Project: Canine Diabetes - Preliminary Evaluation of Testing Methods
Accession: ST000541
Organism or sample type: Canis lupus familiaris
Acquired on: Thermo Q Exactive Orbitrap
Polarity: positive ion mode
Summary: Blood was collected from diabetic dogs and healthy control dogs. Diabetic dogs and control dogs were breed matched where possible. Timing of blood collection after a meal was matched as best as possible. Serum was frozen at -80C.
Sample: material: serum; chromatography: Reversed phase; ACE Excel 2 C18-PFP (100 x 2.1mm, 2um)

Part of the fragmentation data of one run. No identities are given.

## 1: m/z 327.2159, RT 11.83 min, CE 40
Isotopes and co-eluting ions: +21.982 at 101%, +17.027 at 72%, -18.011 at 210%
+++, above 20% of base peak: 248.8753, 218.1204, 200.1986, 128.0599, 94.9420

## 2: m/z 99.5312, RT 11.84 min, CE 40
+++, above 20% of base peak: 94.9557, 84.0060, 83.0128, 72.0446, 58.0657, 57.0448

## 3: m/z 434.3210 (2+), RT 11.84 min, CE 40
+++, above 20% of base peak: 101.0962, 89.0596 | ++, 5-20%: 203.1648, 145.1222, 133.0860, 103.0756, 101.0591, 93.0364, 91.0573, 77.0418

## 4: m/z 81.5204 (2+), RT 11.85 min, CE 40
+++, above 20% of base peak: 140.5778, 108.5959, 76.5150, 54.0341

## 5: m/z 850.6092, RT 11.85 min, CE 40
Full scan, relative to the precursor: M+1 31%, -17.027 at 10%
+++, above 20% of base peak: 276.1155, 230.7610, 194.7828, 89.0596, 74.0917, 73.0650, 71.0418, 59.0494

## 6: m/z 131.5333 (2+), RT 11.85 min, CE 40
+++, above 20% of base peak: 99.5120, 98.0072, 97.0095, 88.0042 | ++, 5-20%: 133.9744, 115.9637, 108.5174, 106.0146, 89.0020, 87.0040

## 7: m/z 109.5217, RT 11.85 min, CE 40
+++, above 20% of base peak: 96.0094, 87.0040 | ++, 5-20%: 84.0028, 77.9987, 74.9977, 72.9370 | +, below 5%: 86.0065

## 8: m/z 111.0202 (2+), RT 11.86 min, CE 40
+++, above 20% of base peak: 133.9748, 131.9741, 115.9640, 113.9632, 98.0070, 97.0095, 96.0094, 88.0041, 87.0039 | ++, 5-20%: 89.0018

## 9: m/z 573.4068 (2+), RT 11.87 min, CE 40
+++, above 20% of base peak: 133.0859, 89.0596 | ++, 5-20%: 203.1641, 177.1121, 159.1382, 147.1011, 145.1220, 103.0755, 101.0961, 87.0440

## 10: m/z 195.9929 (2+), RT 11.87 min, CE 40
+++, above 20% of base peak: 178.9911, 155.9745, 149.9600, 143.9747, 131.9741, 125.9642, 113.9639, 102.9482, 72.9373, 51.9403

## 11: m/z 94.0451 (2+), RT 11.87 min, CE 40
+++, above 20% of base peak: 80.0344, 71.0291 | ++, 5-20%: 82.5372, 80.5351, 72.0280, 71.5296, 68.5265, 59.5213

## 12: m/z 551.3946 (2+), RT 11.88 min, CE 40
+++, above 20% of base peak: 133.0862, 89.0596 | ++, 5-20%: 159.1384, 147.1019, 145.1221, 103.0756, 101.0960, 101.0597, 87.0441

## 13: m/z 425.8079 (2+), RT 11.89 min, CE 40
+++, above 20% of base peak: 115.1119, 103.0752, 89.0596 | ++, 5-20%: 581.3928, 269.5128, 262.3547, 220.2487, 133.0855, 125.0002, 86.0963

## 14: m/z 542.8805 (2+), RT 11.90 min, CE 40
+++, above 20% of base peak: 133.0865, 89.0596 | ++, 5-20%: 710.1075, 334.4934, 141.6508, 103.0752, 101.0961, 92.0827, 87.0440, 79.8663

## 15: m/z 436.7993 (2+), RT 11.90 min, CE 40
+++, above 20% of base peak: 664.5881, 270.9310, 270.1673, 221.0412, 207.6238, 143.0280, 76.2778, 65.6358

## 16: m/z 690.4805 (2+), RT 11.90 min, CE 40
+++, above 20% of base peak: 1204.2692, 1149.0710, 738.7151, 594.3182, 384.5318, 177.1125, 159.1384, 147.1017, 145.1214, 133.0856

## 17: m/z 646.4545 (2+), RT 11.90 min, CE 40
+++, above 20% of base peak: 935.0713, 189.1483, 177.1126, 145.1220, 133.0856, 117.0907, 103.0754, 101.0960, 92.0761 | ++, 5-20%: 932.5544

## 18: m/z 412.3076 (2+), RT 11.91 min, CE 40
+++, above 20% of base peak: 89.0596, 59.0495 | ++, 5-20%: 506.3619, 319.1953, 159.1382, 133.0860, 103.0751, 101.0961, 87.0804, 86.0963

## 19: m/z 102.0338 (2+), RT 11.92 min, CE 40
+++, above 20% of base peak: 88.0231, 76.5151, 67.5100, 60.0448, 56.9651 | ++, 5-20%: 85.5203, 79.0179, 61.0399, 59.0606, 58.5048

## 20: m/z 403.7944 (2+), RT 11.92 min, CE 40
+++, above 20% of base peak: 89.0596, 59.0494, 57.0702 | ++, 5-20%: 566.5765, 362.6671, 316.1565, 272.8847, 213.5686, 133.0854, 126.6368

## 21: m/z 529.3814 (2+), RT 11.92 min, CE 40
+++, above 20% of base peak: 133.0860, 89.0596 | ++, 5-20%: 189.1481, 177.1119, 145.1223, 103.0754, 101.0962, 101.0596, 92.0827, 87.0442

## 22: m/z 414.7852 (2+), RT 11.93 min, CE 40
+++, above 20% of base peak: 802.9971, 697.4297, 516.5026, 332.9183, 208.7720, 103.1695, 89.0595, 85.8247, 67.3281, 59.0494

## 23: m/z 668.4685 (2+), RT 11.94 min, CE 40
+++, above 20% of base peak: 1021.6199, 271.5203, 191.1274, 147.1018, 145.1226, 133.0861, 103.0745, 101.0961, 101.0598, 94.8478

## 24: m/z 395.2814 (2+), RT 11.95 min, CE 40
+++, above 20% of base peak: 781.7171, 601.3315, 439.8669, 370.3574, 354.9095, 115.2751, 94.6222, 89.0595, 69.0528, 59.0494

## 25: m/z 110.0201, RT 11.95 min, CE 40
+++, above 20% of base peak: 97.0094, 96.0094, 87.0040 | ++, 5-20%: 88.0043, 84.0030, 74.9978, 72.9370

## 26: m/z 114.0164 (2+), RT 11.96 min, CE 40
+++, above 20% of base peak: 80.0344, 71.0291 | ++, 5-20%: 91.0009, 82.5370, 71.5299, 68.5266, 59.5214 | +, below 5%: 99.0057, 90.0008

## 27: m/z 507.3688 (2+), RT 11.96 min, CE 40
+++, above 20% of base peak: 101.0961, 89.0596 | ++, 5-20%: 189.1484, 159.1375, 145.1221, 133.0861, 103.0756, 87.0804, 87.0442, 73.0284

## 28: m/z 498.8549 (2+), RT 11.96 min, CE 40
+++, above 20% of base peak: 89.0596 | ++, 5-20%: 763.6424, 147.1005, 145.1225, 133.0860, 103.0756, 101.0965, 101.0596, 92.0835, 87.0440

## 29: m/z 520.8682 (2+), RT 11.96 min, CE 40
+++, above 20% of base peak: 184.0733, 124.9999, 89.0595 | ++, 5-20%: 670.8469, 147.1012, 133.0855, 103.0756, 101.0595, 87.0440, 86.0963

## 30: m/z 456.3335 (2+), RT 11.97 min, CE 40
+++, above 20% of base peak: 361.7832, 139.5393, 89.0596 | ++, 5-20%: 401.5697, 245.8416, 89.8230, 73.2387, 64.8386, 64.1979

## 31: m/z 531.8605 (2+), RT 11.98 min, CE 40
+++, above 20% of base peak: 931.5834, 887.5573, 886.2066, 829.5035, 89.0594 | ++, 5-20%: 963.1642, 526.3786, 180.4838, 101.0958, 97.9737

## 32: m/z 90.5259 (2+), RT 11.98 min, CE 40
+++, above 20% of base peak: 166.9793, 152.3655, 129.6677, 81.6978, 64.5327, 56.8593, 56.7724

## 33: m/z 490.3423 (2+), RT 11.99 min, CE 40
+++, above 20% of base peak: 89.0597 | ++, 5-20%: 870.7856, 530.2316, 334.9830, 296.0009, 166.4017, 156.1997, 133.0865, 111.7164, 92.0762

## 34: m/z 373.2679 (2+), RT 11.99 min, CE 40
+++, above 20% of base peak: 547.0314, 318.4081, 275.2956, 185.2637, 99.0601, 89.0599, 85.2919, 80.2998, 59.0494, 52.9786

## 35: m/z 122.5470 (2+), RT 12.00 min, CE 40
+++, above 20% of base peak: 88.0232, 79.0179, 76.5151, 67.5100, 56.9651 | ++, 5-20%: 99.5309, 97.0286, 90.5259, 70.0127, 58.5048

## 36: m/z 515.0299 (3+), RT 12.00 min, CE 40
+++, above 20% of base peak: 177.1124, 133.0856 | ++, 5-20%: 922.4834, 499.8488, 313.2892, 159.8879, 147.0656, 145.1224, 131.1061, 121.9240

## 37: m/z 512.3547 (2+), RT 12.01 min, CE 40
+++, above 20% of base peak: 89.0597 | ++, 5-20%: 498.5001, 351.1969, 331.6987, 295.9065, 218.7095, 161.1714, 150.5939, 133.0865, 127.1445

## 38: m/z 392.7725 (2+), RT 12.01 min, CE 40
+++, above 20% of base peak: 480.0020, 353.8811, 317.5261, 189.8566, 182.1940, 139.4510, 108.0286, 95.2225, 59.0495

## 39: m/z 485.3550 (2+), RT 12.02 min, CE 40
+++, above 20% of base peak: 133.0858, 101.0961, 89.0597 | ++, 5-20%: 203.1641, 191.1275, 145.1217, 103.0756, 101.0600, 87.0804, 87.0441

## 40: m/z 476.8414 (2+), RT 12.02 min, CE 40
+++, above 20% of base peak: 103.0756, 101.0961, 89.0596 | ++, 5-20%: 544.1027, 388.9208, 265.0971, 145.1221, 133.0854, 87.0803, 87.0437

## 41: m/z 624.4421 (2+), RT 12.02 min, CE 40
+++, above 20% of base peak: 133.0857, 103.0754, 89.0596 | ++, 5-20%: 177.1118, 159.1382, 147.1013, 145.1221, 101.0961, 87.0441 | +, below 5%: 203.1638

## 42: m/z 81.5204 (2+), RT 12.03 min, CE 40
+++, above 20% of base peak: 67.5098, 54.0341 | ++, 5-20%: 155.5319, 76.5153, 72.3879

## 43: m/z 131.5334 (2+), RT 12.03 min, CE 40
+++, above 20% of base peak: 99.5121, 98.0072, 97.0095, 88.0043 | ++, 5-20%: 133.9744, 115.9638, 108.5174, 106.0146, 89.0020, 87.0040

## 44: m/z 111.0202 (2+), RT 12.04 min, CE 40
+++, above 20% of base peak: 115.9638, 113.9635, 98.0071, 97.0095, 96.0095, 88.0043, 87.0040 | ++, 5-20%: 133.9745, 131.9741, 89.0020

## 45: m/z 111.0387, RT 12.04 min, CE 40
+++, above 20% of base peak: 97.0095, 89.0021, 88.0041, 87.0040 | ++, 5-20%: 106.0146, 98.0072, 96.0095, 92.0761 | +, below 5%: 57.9351

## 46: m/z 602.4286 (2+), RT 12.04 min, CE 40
+++, above 20% of base peak: 145.1223, 133.0859, 89.0596 | ++, 5-20%: 189.1481, 177.1121, 159.1383, 147.1018, 103.0756, 101.0962, 87.0441

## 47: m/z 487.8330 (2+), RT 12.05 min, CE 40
+++, above 20% of base peak: 89.0596 | ++, 5-20%: 843.5239, 799.5002, 755.4704, 741.4691, 467.1018, 161.3697, 133.0854, 101.0957, 77.8714

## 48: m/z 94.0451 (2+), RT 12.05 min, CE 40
+++, above 20% of base peak: 80.0344, 71.0291, 59.5214 | ++, 5-20%: 82.5370, 81.0332, 80.5350, 72.0279, 71.5297, 68.5265 | +, below 5%: 62.0240

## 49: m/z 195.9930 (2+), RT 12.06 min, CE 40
+++, above 20% of base peak: 155.9743, 143.9746, 131.9745, 119.9511, 113.9635, 102.9483, 72.9370, 68.9429, 67.9350, 51.9402

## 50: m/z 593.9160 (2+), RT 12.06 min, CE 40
+++, above 20% of base peak: 133.0854, 89.0596 | ++, 5-20%: 987.5126, 907.9846, 177.1129, 159.1381, 145.1221, 103.0752, 101.0963, 87.0442

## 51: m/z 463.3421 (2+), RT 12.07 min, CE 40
+++, above 20% of base peak: 101.0961, 89.0596 | ++, 5-20%: 159.1384, 145.1220, 133.0859, 103.0752, 92.0761, 87.0803, 87.0441, 73.0284

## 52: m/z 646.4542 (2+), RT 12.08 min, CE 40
+++, above 20% of base peak: 690.6636, 690.0540, 649.7994, 422.7927, 177.1120, 147.1017, 133.0855, 108.0408, 103.0755, 91.5815

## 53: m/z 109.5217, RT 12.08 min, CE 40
+++, above 20% of base peak: 96.0094, 87.0040 | ++, 5-20%: 86.0065, 84.0029, 74.9977, 72.9370 | +, below 5%: 77.9985

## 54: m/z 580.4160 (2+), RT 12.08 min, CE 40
+++, above 20% of base peak: 89.0597 | ++, 5-20%: 203.1636, 147.1018, 145.1223, 133.0856, 103.0751, 101.0963, 101.0596, 87.0440 | +, below 5%: 191.1274

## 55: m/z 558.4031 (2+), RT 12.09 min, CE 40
+++, above 20% of base peak: 89.0596 | ++, 5-20%: 189.1479, 147.1011, 145.1220, 133.0854, 103.0752, 101.0959, 87.0438 | +, below 5%: 191.1276, 101.0595

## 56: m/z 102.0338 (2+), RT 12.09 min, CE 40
+++, above 20% of base peak: 76.5151, 60.0447, 56.9651 | ++, 5-20%: 88.0231, 79.0178, 67.5100, 61.0398, 59.0606

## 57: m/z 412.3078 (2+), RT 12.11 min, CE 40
+++, above 20% of base peak: 92.0839, 59.0494 | ++, 5-20%: 579.0867, 536.3178, 337.2032, 319.1952, 271.7834, 255.2722, 86.0963, 70.1596

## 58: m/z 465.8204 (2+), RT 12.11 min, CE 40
+++, above 20% of base peak: 800.5006, 799.4924, 755.4781, 665.7845, 653.4033, 635.9860, 506.0424, 304.4741, 101.0965, 89.0596

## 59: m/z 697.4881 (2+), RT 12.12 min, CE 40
+++, above 20% of base peak: 289.8786, 177.1118, 159.1385, 153.3463, 147.1013, 145.1225, 133.0865, 103.0751, 101.0962, 101.0599

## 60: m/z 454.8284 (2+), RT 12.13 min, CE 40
+++, above 20% of base peak: 89.0596 | ++, 5-20%: 860.1976, 782.5469, 763.0306, 707.4487, 491.3702, 159.1376, 103.0751, 101.0964, 87.0440

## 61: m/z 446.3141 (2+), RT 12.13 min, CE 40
+++, above 20% of base peak: 89.0596 | ++, 5-20%: 597.5328, 401.0859, 393.9189, 146.0744, 133.0861, 119.2525, 115.2088, 113.7152, 85.8400

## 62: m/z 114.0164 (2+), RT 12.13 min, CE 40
+++, above 20% of base peak: 80.0344, 71.0291 | ++, 5-20%: 99.0059, 91.0010, 82.5371, 71.5298, 68.5266, 59.5213 | +, below 5%: 91.5426, 74.0600

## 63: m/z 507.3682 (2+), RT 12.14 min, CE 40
+++, above 20% of base peak: 133.0855, 89.0595 | ++, 5-20%: 644.5102, 450.7212, 416.3802, 339.2529, 115.1116, 103.0752, 101.0594, 87.0440

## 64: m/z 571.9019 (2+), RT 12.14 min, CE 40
+++, above 20% of base peak: 133.0861, 89.0596 | ++, 5-20%: 411.7787, 159.1376, 147.1021, 103.0755, 101.0599, 92.5814, 92.0827, 87.0440

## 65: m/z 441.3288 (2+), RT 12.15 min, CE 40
+++, above 20% of base peak: 103.0756, 101.0961, 89.0596 | ++, 5-20%: 205.1432, 191.1286, 159.1378, 145.1220, 133.0855, 87.0806, 83.0857

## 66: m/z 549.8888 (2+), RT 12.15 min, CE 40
+++, above 20% of base peak: 133.0864, 89.0598 | ++, 5-20%: 191.1285, 177.1120, 159.1384, 145.1226, 103.0756, 101.0964, 87.0803, 87.0442

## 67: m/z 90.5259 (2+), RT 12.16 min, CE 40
+++, above 20% of base peak: 141.9264, 108.2233, 92.5823, 60.3600, 57.7185, 56.9651

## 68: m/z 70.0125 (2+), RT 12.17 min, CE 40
+++, above 20% of base peak: 94.1087

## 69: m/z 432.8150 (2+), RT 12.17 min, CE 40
+++, above 20% of base peak: 89.0596 | ++, 5-20%: 330.2191, 236.7675, 145.1227, 127.3050, 103.0757, 101.0965, 100.3301, 100.0927, 87.3476

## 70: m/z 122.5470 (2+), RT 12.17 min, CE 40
+++, above 20% of base peak: 88.0232, 79.0179, 76.5151, 67.5100, 56.9651 | ++, 5-20%: 99.5310, 97.0286, 90.5259, 70.0125, 58.5048

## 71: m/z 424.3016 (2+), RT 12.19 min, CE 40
+++, above 20% of base peak: 506.3602, 343.1952, 89.0602, 86.0968, 59.0494 | ++, 5-20%: 662.6819, 465.2890, 322.9101, 107.1237, 65.8581

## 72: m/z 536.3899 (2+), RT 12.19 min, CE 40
+++, above 20% of base peak: 101.0961, 89.0596 | ++, 5-20%: 203.1638, 189.1478, 177.1121, 145.1222, 133.0855, 103.0752, 101.0599, 87.0439

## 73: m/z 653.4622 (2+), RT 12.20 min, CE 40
+++, above 20% of base peak: 191.1274, 177.1117, 159.1382, 147.1011, 145.1221, 133.0854, 103.0752, 101.0962, 101.0599 | ++, 5-20%: 189.1471

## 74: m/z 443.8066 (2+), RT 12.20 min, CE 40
+++, above 20% of base peak: 786.4554, 755.4713, 711.4446, 653.4026, 551.3347, 550.3699, 232.2624, 205.9904, 92.0831, 89.0596

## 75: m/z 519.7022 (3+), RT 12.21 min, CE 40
+++, above 20% of base peak: 184.0735, 133.0855 | ++, 5-20%: 966.4360, 690.5620, 212.2353, 191.1266, 177.1117, 147.1013, 145.1219, 124.9985

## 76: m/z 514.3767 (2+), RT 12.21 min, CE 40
+++, above 20% of base peak: 101.0961, 89.0595 | ++, 5-20%: 203.1637, 189.1480, 145.1218, 133.0860, 103.0755, 101.0599, 87.0440, 73.0285

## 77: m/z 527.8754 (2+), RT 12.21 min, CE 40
+++, above 20% of base peak: 133.0855, 101.0961, 89.0598 | ++, 5-20%: 189.1481, 177.1108, 147.1012, 145.1221, 103.0760, 101.0599, 87.0440

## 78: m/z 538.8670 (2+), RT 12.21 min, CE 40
+++, above 20% of base peak: 799.4935, 755.4692, 101.0961, 89.0595 | ++, 5-20%: 946.6050, 901.5548, 857.5370, 800.5026, 741.4575, 133.0856

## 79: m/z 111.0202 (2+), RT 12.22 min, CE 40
+++, above 20% of base peak: 115.9641, 113.9635, 98.0073, 97.0096, 88.0042, 87.0039 | ++, 5-20%: 133.9740, 131.9741, 106.0147, 96.0094

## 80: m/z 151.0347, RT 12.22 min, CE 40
+++, above 20% of base peak: 115.9639, 97.0096, 88.0043 | ++, 5-20%: 138.9800, 133.9750, 116.9721, 111.0200, 106.0148, 87.0040, 78.9990

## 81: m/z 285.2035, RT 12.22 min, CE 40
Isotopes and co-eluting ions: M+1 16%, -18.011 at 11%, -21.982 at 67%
+++, above 20% of base peak: 285.2032, 155.4644 | ++, 5-20%: 127.5425

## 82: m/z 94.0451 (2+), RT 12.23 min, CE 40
+++, above 20% of base peak: 80.0344, 71.0291 | ++, 5-20%: 82.5372, 80.5352, 72.0281, 71.5298, 68.5265, 59.5214

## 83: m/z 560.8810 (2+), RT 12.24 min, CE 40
+++, above 20% of base peak: 989.6204, 925.5395, 887.5452, 843.5151, 808.7180, 356.6984, 267.5289, 177.8475, 103.0751, 89.0599

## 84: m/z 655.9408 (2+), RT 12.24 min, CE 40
+++, above 20% of base peak: 1033.6439, 508.7730, 495.2891, 459.8650, 457.1378, 405.9277, 241.2250, 177.1110, 133.0862, 101.0956

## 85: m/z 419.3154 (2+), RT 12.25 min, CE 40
+++, above 20% of base peak: 103.0755, 101.0959, 89.0596, 59.0495 | ++, 5-20%: 478.3318, 203.1652, 159.1384, 147.1019, 145.1221, 87.0806

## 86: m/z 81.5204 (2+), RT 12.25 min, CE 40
+++, above 20% of base peak: 56.9650, 54.0341 | ++, 5-20%: 111.3967, 102.1700, 72.7798, 72.7498, 62.2780, 54.5806

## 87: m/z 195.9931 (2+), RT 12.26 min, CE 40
+++, above 20% of base peak: 172.9778, 167.9711, 155.9743, 149.9614, 131.9740, 125.9641, 113.9636, 92.0828, 72.9370, 67.9350

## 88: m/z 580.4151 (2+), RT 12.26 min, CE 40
+++, above 20% of base peak: 133.0860, 89.0595 | ++, 5-20%: 1053.2133, 232.3545, 177.1121, 159.1383, 145.1221, 113.1357, 92.0836, 87.0441

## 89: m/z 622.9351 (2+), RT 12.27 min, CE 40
+++, above 20% of base peak: 89.0595 | ++, 5-20%: 255.8909, 159.1375, 133.0860, 108.2040, 103.0752, 101.0961, 101.0600, 87.0440

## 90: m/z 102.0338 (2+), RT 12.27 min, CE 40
+++, above 20% of base peak: 76.5151, 67.5101, 60.0448, 56.9651 | ++, 5-20%: 88.0231, 79.0177, 61.0398, 59.0606

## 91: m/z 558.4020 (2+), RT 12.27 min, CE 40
+++, above 20% of base peak: 159.1381, 133.0855, 103.0752, 89.0595 | ++, 5-20%: 1020.4082, 493.7890, 147.1016, 101.0966, 101.0598, 87.0440

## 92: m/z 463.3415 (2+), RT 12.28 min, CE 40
+++, above 20% of base peak: 665.4008, 103.0752, 89.0596 | ++, 5-20%: 458.5909, 408.9431, 405.3177, 386.2315, 318.8765, 297.3857, 133.0866

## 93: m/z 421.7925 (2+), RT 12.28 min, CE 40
+++, above 20% of base peak: 711.4451, 609.3795, 565.3535, 59.0494 | ++, 5-20%: 542.0892, 357.3985, 199.1417, 113.8682, 88.1219, 59.0521

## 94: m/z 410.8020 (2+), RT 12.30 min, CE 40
+++, above 20% of base peak: 89.0596, 59.0494 | ++, 5-20%: 782.9244, 478.3302, 281.9269, 153.9788, 129.4498, 103.0752, 101.0966, 92.1037

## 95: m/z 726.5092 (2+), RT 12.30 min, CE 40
+++, above 20% of base peak: 1434.4358, 1400.1875, 969.8870, 904.7732, 576.2028, 177.1121, 159.1384, 148.4883, 133.0860, 101.5018

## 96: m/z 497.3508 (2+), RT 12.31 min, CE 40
+++, above 20% of base peak: 89.0596 | ++, 5-20%: 898.6351, 705.8069, 643.1946, 546.9671, 486.4696, 303.0712, 133.0856, 86.0966, 73.0284

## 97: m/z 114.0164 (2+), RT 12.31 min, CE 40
+++, above 20% of base peak: 82.5370, 80.0343, 71.0292 | ++, 5-20%: 99.0060, 91.5423, 91.0008, 90.0009, 74.0597, 68.5265, 59.5213

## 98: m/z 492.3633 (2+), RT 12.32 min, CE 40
+++, above 20% of base peak: 101.0959, 89.0595 | ++, 5-20%: 184.0735, 159.1382, 145.1222, 133.0860, 104.1066, 103.0756, 87.0803, 86.0966

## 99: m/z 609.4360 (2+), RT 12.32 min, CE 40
+++, above 20% of base peak: 133.0857, 89.0596 | ++, 5-20%: 191.1274, 159.1382, 147.1020, 145.1221, 103.0752, 101.0961, 101.0595, 87.0440

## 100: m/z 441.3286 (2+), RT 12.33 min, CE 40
+++, above 20% of base peak: 515.7589, 489.5574, 155.4363, 133.0855, 130.2051, 126.7051, 115.1110, 92.0759, 89.0596, 68.8746
